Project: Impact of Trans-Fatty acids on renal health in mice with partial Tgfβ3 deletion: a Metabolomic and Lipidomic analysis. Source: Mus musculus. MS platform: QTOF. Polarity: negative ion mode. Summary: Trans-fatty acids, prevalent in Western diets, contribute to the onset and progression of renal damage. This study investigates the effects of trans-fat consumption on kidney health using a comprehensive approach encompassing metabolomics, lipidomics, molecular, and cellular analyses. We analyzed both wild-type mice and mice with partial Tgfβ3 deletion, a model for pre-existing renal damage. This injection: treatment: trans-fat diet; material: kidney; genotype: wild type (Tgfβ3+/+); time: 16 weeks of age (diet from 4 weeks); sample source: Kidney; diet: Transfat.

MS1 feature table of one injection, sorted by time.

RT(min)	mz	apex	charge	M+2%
32.62	103.950	2.9e3	-	-
32.62	512.872	2.3e3	-	-
32.62	481.856	2.2e3	-	-
32.62	130.928	2.0e3	-	-
32.62	560.978	1.4e3	-	-
32.62	363.883	1.3e3	-	-
32.62	350.907	1.2e3	-	-
32.64	349.904	2.8e3	-	-
32.64	483.855	1.9e3	-	-
32.64	274.864	1.6e3	-	-
32.64	175.910	1.4e3	-	-
32.64	660.814	1.2e3	-	-
32.64	610.976	1.2e3	-	-
32.64	173.962	1.1e3	-	-
32.66	154.991	1.7e3	-	-
32.66	742.954	1.3e3	-	-
32.66	658.802	1.2e3	-	-
32.66	482.803	1.1e3	-	-
32.66	374.987	9.8e2	-	-
32.66	792.951	9.7e2	-	-
32.67	144.958	2.6e3	-	-
32.67	219.952	1.9e3	-	-
32.67	172.909	1.5e3	-	-
32.67	562.970	1.4e3	-	-
32.67	137.024	1.2e3	-	-
32.67	460.984	1.1e3	-	-
32.67	224.996	1.1e3	-	-
32.67	72.939	1.0e3	-	-
32.69	151.040	3.3e3	-	-
32.69	492.970	3.0e3	-	-
32.69	94.995	2.0e3	-	-
32.69	96.939	1.9e3	-	-
32.69	272.866	1.8e3	-	-
32.69	141.889	1.7e3	-	-
32.69	254.986	1.5e3	-	-
32.69	510.981	1.3e3	-	-
32.71	466.823	2.6e3	-	-
32.71	334.866	2.3e3	-	-
32.71	135.046	1.6e3	-	-
32.71	303.913	1.6e3	-	-
